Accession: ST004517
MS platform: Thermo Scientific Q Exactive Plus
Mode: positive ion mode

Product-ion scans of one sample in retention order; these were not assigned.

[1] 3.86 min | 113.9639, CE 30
# mz Abund
68.1763 1000
97.4233 536
104.9127 223
79.7103 203
54.1363 201

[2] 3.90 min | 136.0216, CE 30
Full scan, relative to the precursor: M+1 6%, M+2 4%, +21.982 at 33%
# mz Abund
68.8345 1000
136.0212 996
97.4226 536
97.4287 480
77.5382 383
82.8588 379
103.7653 365
124.0166 362
110.1359 339
50.5140 332
67.2703 315
68.8378 314

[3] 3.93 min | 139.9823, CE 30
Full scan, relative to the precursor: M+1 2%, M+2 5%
# mz Abund
116.9658 1000
139.9823 402
97.4278 223
64.7371 167
97.4218 165
99.4803 151

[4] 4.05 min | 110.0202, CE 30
# mz Abund
61.2016 1000
66.1987 990
79.6901 913
87.9494 871
106.6567 856
63.3363 850
51.8835 831

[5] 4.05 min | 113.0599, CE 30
# mz Abund
68.4927 1000
97.4249 593
59.4289 237
97.9565 230
68.2200 221
66.6168 214
88.1331 214

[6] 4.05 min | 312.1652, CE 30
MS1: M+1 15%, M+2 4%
# mz Abund
116.0710 1000
120.0806 727
70.0656 714
312.1630 577
196.7916 527
216.7805 488

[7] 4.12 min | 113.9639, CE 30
# mz Abund
68.1757 1000
97.4229 742
68.1796 515
74.5340 251
99.5978 250
71.9203 240
82.7166 228
60.3096 225

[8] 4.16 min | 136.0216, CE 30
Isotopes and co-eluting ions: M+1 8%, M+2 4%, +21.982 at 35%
# mz Abund
136.0214 1000
56.6891 338
67.9407 265
77.3985 243

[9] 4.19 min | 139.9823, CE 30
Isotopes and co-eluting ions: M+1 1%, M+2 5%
# mz Abund
116.9663 1000
139.9819 680
69.9929 366
80.9454 338

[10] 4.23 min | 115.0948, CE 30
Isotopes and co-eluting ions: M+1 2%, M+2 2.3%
# mz Abund
97.4244 1000
68.8569 794
68.8603 718
55.0966 459
56.5538 411

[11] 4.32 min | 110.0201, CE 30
# mz Abund
68.4941 1000
68.4904 829
97.4270 640
97.4217 548
102.0930 438

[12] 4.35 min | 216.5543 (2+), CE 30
# mz Abund
195.0334 1000
126.0120 739
84.0810 728
193.5510 632
101.0421 628
86.0968 475
198.1110 342
136.0285 290
158.0150 255
144.0811 252
183.7606 252
67.0547 230
154.4315 229
170.5568 227

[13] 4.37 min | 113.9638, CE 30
# mz Abund
70.4778 1000
85.1784 833
53.5489 819
57.8001 748
89.8465 670

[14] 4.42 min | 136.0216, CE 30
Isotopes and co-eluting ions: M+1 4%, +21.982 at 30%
# mz Abund
68.6650 1000
136.0214 672
97.4229 404
103.3241 281
120.6582 261
74.3595 238
65.1722 231
59.7602 230
74.3639 224

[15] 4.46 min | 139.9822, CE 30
# mz Abund
139.9820 1000
116.9663 983
55.1479 290
97.4227 271
66.5631 257
51.1616 239
66.5291 236

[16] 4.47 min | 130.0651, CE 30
# mz Abund
87.2230 1000
59.7938 935
74.6126 908
81.6497 876
97.9427 861

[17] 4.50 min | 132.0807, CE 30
# mz Abund
87.8917 1000
88.6620 958
101.8966 942
57.4979 914

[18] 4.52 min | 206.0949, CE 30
# mz Abund
189.0738 1000
147.0634 570
146.0599 151
145.0842 119
160.0952 67
119.0684 66

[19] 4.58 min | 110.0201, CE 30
# mz Abund
68.4918 1000
97.4219 438
97.4273 254
56.1200 234
84.2917 215
94.3804 201

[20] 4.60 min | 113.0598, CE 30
# mz Abund
70.2826 1000

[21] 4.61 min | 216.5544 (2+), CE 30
# mz Abund
195.0336 1000
126.0120 646
101.0421 579
193.5508 536
170.5573 468
84.0810 444
58.9956 298
68.6173 263
67.0547 262
144.0224 249
158.0145 166
86.0966 116
97.4260 115
116.0528 101

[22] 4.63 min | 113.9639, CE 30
# mz Abund
51.4810 1000
83.3364 995
67.9618 880
64.1557 851
53.8437 846

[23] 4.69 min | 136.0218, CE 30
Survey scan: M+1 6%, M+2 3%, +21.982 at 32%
# mz Abund
136.0217 1000
97.4244 945
68.4236 870
56.5131 340

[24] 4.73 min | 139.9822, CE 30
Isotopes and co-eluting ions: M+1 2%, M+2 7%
# mz Abund
116.9658 1000
139.9818 717
80.9454 256
103.8861 222

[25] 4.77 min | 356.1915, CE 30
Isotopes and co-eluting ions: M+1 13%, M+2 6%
# mz Abund
356.1917 1000
311.1346 253
70.0655 239
265.1265 214
293.1229 212
103.0388 173
99.8947 121
162.0595 121
74.9999 116

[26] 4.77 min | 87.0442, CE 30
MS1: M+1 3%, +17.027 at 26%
# mz Abund
70.0656 1000
87.0440 157
71.0496 86
53.0392 62

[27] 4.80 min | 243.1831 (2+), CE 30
# mz Abund
102.0912 1000
243.1829 419
123.1165 314
302.1945 284
62.0606 180
84.0810 152
129.1027 131
81.0700 125
70.0116 109
86.0967 106
70.0656 105
97.4259 74
128.1062 67
375.6826 60

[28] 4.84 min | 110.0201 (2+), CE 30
# mz Abund
68.1888 1000
68.1847 995
97.4233 884
82.6310 350
59.0964 338
175.8357 321
161.3943 320
66.4090 319
62.9706 307
175.2840 298

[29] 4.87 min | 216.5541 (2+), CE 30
# mz Abund
195.0334 1000
126.0121 983
101.0420 769
84.0811 712
193.5513 702
170.5576 483
136.0286 472
144.0227 455
58.9957 327
67.0548 267
158.0143 225
86.0967 167
69.1866 145
116.0530 143

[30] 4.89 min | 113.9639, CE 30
# mz Abund
85.7114 1000
63.9797 976
109.9050 952
61.9480 946
97.4231 942
69.2138 896
76.3235 853
98.4871 839
75.3945 754

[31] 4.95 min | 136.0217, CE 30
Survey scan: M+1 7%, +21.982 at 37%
# mz Abund
136.0212 1000
97.4228 722
70.4566 653
105.0827 565
70.1342 528
124.6673 506
99.3610 467
63.2686 436
58.9264 435

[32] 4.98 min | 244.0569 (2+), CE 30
# mz Abund
70.0656 1000
100.0214 611
116.0706 588
126.0118 289
172.5274 241
68.2403 222
344.0472 153
143.0272 151
195.0337 118
97.4254 115
86.0966 69
144.0226 60
227.0034 52
482.0947 46

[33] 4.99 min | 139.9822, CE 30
# mz Abund
116.9655 1000
139.9819 761
80.9452 349
117.1786 208
115.5323 199

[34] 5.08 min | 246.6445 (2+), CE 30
# mz Abund
191.6335 1000
200.6387 563
214.6361 539
177.6360 250
192.1363 224
223.6418 184
188.0706 143
215.1383 134
201.1399 106
183.1202 103
182.6287 97
156.0805 94
60.0813 80
127.0761 67

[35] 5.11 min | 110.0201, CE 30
# mz Abund
70.6050 1000
50.3689 927
53.8844 894
60.4365 835

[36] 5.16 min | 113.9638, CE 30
# mz Abund
77.1634 1000
50.7474 915
76.6872 887
78.6127 819

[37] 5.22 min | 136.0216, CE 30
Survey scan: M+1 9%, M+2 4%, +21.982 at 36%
# mz Abund
136.0215 1000
97.4235 428
67.3715 408
51.1875 370
50.6370 341

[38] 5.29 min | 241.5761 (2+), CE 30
# mz Abund
113.0419 1000
120.0113 945
74.0063 742
147.0804 670
79.0545 522
151.9832 428
160.0424 364
122.0272 335
197.0412 320
129.1022 301
149.0582 297
88.0395 281
119.0856 243
110.5431 223

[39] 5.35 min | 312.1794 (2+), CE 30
# mz Abund
120.0808 1000
103.0390 456
267.1441 356
375.2352 232
176.1070 195
476.2818 162
175.1189 138
221.1278 131
86.0966 124
191.0915 115
262.1506 99
187.1445 79
121.0843 64
245.1240 61

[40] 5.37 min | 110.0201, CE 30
# mz Abund
68.4226 1000
97.4259 812
61.4555 407
55.3743 334
100.4654 324
65.5294 287

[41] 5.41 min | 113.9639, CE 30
# mz Abund
68.6763 1000
97.4250 497
80.1696 262
99.6143 262
104.9025 232

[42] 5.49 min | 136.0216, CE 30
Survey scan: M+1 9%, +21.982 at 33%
# mz Abund
68.0855 1000
136.0209 412
89.0424 192
67.9356 188

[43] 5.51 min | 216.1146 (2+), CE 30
# mz Abund
162.1124 1000
171.5903 984
95.0855 494
85.0285 336
172.0920 213
248.0959 198
154.5967 197
144.0807 173
143.5586 169
147.0800 160
296.1865 160
237.1137 153
153.0730 131
121.1013 130

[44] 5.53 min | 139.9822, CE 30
# mz Abund
116.9661 1000
139.9820 473
66.9845 287
58.9856 259

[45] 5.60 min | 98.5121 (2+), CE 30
# mz Abund
81.0701 1000
79.0546 280
68.4780 223
87.0041 210
113.9635 163
55.0548 160
70.0656 124
57.9354 123
131.9739 108
72.9375 103
56.0501 66
116.9949 64
56.9431 63
153.2795 62

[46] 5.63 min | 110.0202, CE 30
# mz Abund
97.4242 1000
68.4831 818
52.1532 336
50.5355 324
73.0274 321
59.7643 297

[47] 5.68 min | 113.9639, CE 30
# mz Abund
69.9942 1000
97.4236 948
78.3422 901
102.6611 900
99.5628 881
54.5032 790

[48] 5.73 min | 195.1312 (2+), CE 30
# mz Abund
72.0812 1000
89.0597 757
125.0835 599
248.1516 360
132.5888 312
110.0599 289
124.0756 280
126.0919 237
193.0970 224
265.1790 140
177.1635 119
133.0865 118
70.0657 112
132.0807 104

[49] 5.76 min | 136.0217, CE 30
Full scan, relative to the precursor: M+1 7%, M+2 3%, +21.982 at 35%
# mz Abund
68.7054 1000
136.0215 883
97.4252 697
101.8781 367
119.2042 334
69.5772 289

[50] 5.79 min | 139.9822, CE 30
# mz Abund
68.0991 1000
116.9659 589
97.4232 572
139.9820 388

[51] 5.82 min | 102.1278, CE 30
# mz Abund
90.8288 1000
77.0978 984
66.4033 958
56.0759 882

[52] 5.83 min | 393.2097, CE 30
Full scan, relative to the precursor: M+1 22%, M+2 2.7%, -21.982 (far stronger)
# mz Abund
393.2093 1000
150.0267 30
149.0232 26
226.1553 16
86.0966 14
70.0655 13
280.2297 13
72.0810 13
307.9257 12

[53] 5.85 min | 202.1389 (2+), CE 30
# mz Abund
139.5966 1000
125.0835 449
126.0914 368
195.1125 284
140.0986 212
110.0599 151
261.1590 114
123.0911 112
124.0759 108
86.0966 95
180.1016 94
84.0809 83
166.0864 79
157.0763 71

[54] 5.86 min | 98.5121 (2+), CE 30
# mz Abund
81.0701 1000
79.0545 274
68.4342 246
113.9638 215
87.0042 208
131.9740 190
72.9376 188
70.0656 141
57.9355 127
55.0548 125
53.0393 79
115.9642 69
71.0495 65
56.9426 64

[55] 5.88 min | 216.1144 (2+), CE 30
# mz Abund
162.1128 1000
171.5903 933
85.0285 304
95.0855 216
237.1122 199
172.0915 182
121.1009 178
119.0856 156
296.1845 152
86.9899 143
97.4210 139
135.0801 136
147.0804 134
163.1154 131

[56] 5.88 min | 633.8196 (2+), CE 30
# mz Abund
187.1076 1000
1080.5334 248
110.0713 188
187.0715 140
300.1562 130
159.0768 121
1081.5291 107
371.1936 65
615.8088 64
771.7870 64
892.4570 52
967.4738 51
1062.5208 50
288.1540 45

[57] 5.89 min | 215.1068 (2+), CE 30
# mz Abund
162.1124 1000
85.0285 420
147.0803 416
105.0335 269
145.1336 227
86.9899 213
154.5963 211
58.9956 184
119.0490 144
86.0965 139
308.1857 127
249.1114 125
128.1067 124
105.0005 114

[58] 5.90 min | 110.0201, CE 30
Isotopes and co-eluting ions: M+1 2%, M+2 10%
# mz Abund
61.9800 1000

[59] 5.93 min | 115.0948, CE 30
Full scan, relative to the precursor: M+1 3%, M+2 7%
# mz Abund
68.5118 1000
97.4242 562
106.3411 275
58.5917 266
84.2617 232
80.8361 217
91.7348 214
84.0367 213
89.6458 204

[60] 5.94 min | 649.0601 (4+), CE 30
# mz Abund
798.0461 1000
203.1026 917
798.3797 647
797.7153 611
645.0577 415
644.8100 408
798.7131 336
645.3072 322
799.0469 189
187.1076 161
788.3787 141
644.5593 113
428.1754 105
788.7125 105

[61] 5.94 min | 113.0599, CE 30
# mz Abund
97.4223 1000
93.6607 872

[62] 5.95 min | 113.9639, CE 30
# mz Abund
68.1764 1000
97.4241 617
96.0605 211
57.7375 185
81.7377 183
110.9030 176
55.9899 158

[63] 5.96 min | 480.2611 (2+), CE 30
# mz Abund
480.2616 1000
74.0604 923
216.0980 547
129.1020 504
86.0965 459
84.0808 326
129.0657 302
744.4247 220
132.1017 216
189.1233 215
84.0445 200
226.1180 183
287.1349 176
471.7480 150

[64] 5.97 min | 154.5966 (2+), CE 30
# mz Abund
162.1125 1000
105.0335 609
85.0285 428
113.9636 341
119.0852 270
91.0544 264
119.0490 236
72.9376 231
60.0813 231
147.0807 216
130.9817 215
103.0388 198
131.9742 165
68.6484 105

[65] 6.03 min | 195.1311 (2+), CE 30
# mz Abund
125.0835 1000
72.0813 1000
89.0597 692
132.5889 503
248.1519 406
126.0918 387
124.0756 384
265.1783 252
110.0601 195
193.0970 187
133.0861 143
177.1641 140
179.0936 114
132.0808 108

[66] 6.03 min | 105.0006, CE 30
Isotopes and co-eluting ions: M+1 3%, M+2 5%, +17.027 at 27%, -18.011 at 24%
# mz Abund
60.2787 1000
87.5526 952

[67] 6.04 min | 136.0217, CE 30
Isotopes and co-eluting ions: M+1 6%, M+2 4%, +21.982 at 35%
# mz Abund
68.2482 1000
97.4254 554
136.0213 456
77.1775 225
81.2958 198
88.5445 196
53.0938 194
81.7104 188
109.7366 174
119.3379 172

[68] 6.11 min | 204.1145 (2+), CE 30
# mz Abund
85.0285 1000
86.9900 679
58.9955 544
244.1536 444
286.2007 409
105.0005 285
60.0450 185
60.0813 137
68.5466 117
68.5427 98
181.1118 92
227.1284 86
126.0552 83
149.0229 77

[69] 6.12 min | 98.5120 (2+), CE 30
# mz Abund
81.0701 1000
79.0547 276
87.0040 249
113.9638 201
68.4989 174
55.0549 150
70.0656 123
131.9740 118
96.0089 110
57.9353 106
53.0391 92
68.4950 92
72.9374 88
71.0497 76

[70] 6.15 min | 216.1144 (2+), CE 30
# mz Abund
171.5901 1000
162.1125 704
85.0285 279
95.0852 235
143.5587 145
172.0912 135
135.0803 121
296.1869 115
237.1117 97
248.0954 94
60.0813 82
153.0722 73
144.1026 72
93.0698 71

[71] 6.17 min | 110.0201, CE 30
# mz Abund
68.0688 1000
66.0472 237
77.0629 187
58.9535 168

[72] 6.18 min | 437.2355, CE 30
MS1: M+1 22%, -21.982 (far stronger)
# mz Abund
437.2357 1000
86.0966 15
211.2684 9
326.1081 8
70.0206 7

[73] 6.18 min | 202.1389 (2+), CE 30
# mz Abund
139.5968 1000
125.0835 667
126.0914 344
195.1130 247
140.0986 200
68.0938 119
124.0756 118
261.1597 108
123.0917 107
86.0965 103
180.1019 92
196.1191 81
110.0600 75
279.1935 65

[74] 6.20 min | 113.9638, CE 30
# mz Abund
72.8335 1000

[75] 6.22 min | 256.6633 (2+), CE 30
# mz Abund
116.0706 1000
114.0914 954
70.0657 890
239.1503 711
72.0813 621
371.2403 599
86.0966 376
211.1551 192
298.1873 147
112.0867 142
372.2441 135
185.1032 119
228.1820 108
71.0857 107

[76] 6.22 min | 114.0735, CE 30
# mz Abund
73.2317 1000
106.5897 991
85.6867 891
84.9659 812

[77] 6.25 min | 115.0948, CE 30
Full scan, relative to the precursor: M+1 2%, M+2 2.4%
# mz Abund
69.4918 1000
97.4234 842
101.6558 381
61.3129 351

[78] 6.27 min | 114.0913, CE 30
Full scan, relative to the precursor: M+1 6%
# mz Abund
70.4957 1000

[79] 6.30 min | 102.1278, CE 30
# mz Abund
86.7236 1000
51.2215 889
85.5628 853
75.4754 818

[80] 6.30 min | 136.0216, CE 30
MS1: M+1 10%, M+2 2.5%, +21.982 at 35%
# mz Abund
136.0215 1000
70.3398 486
103.8491 366
128.2292 353
80.2201 350
76.2533 344
61.0572 340
50.6721 333

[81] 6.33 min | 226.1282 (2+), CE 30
# mz Abund
86.9899 1000
85.0285 832
58.9956 805
67.8179 669
330.2275 651
162.1125 548
105.0003 475
97.4263 376
109.0649 318
81.0701 305
109.1016 235
185.9883 225
114.0916 200
202.9770 195

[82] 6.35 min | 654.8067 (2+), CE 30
# mz Abund
191.1023 1000
159.1128 482
97.4236 243
159.0916 209
187.1079 201
1104.4397 132
1118.4941 131
619.2973 128
1119.5017 121
288.1566 116
610.2845 113
772.2227 101
231.1102 96
173.0922 95

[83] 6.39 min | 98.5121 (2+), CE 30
# mz Abund
81.0701 1000
67.9932 455
79.0547 357
113.9639 241
72.9376 189
55.0549 182
70.0655 158
87.0047 119
131.9742 108
57.9354 91
75.7077 74
76.2998 73
58.0660 70
72.0450 68

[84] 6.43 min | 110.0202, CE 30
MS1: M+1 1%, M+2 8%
# mz Abund
68.9891 1000
68.9926 780
97.4245 685

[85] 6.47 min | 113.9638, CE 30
# mz Abund
68.1782 1000
97.4228 515
95.5281 190
60.3666 175
88.2161 157
54.0504 154

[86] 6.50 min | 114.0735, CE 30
# mz Abund
70.6058 1000
60.3033 975
67.6522 804
60.8013 802
112.1664 742
52.4050 713
68.0657 705

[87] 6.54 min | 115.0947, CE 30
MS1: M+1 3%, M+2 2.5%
# mz Abund
68.3982 1000
97.4266 617
97.4210 425
88.0785 301
78.7686 292
63.5651 268
93.3822 260
97.1809 258
79.0737 239
104.8818 234
51.6247 232
93.6127 222

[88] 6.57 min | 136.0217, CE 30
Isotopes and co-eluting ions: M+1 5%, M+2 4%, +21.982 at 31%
# mz Abund
136.0212 1000
65.0113 374
69.0831 373
122.0997 326

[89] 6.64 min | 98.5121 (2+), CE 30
# mz Abund
81.0701 1000
87.0039 348
68.1936 337
79.0545 256
70.0657 210
113.9637 177
55.0548 155
98.5119 151
72.9376 146
57.9355 115
57.0341 107
71.0496 104
131.9742 96
149.8751 77

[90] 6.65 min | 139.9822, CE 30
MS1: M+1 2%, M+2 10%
# mz Abund
116.9662 1000
68.4113 676
97.4230 636
68.4151 484
139.9823 477
97.4284 308
93.0807 275
137.2171 263
58.5230 238

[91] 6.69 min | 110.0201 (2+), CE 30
# mz Abund
97.4250 1000
117.3906 976
171.7388 970
88.6479 947
53.5687 919
96.4147 918
67.4173 910
58.4885 859
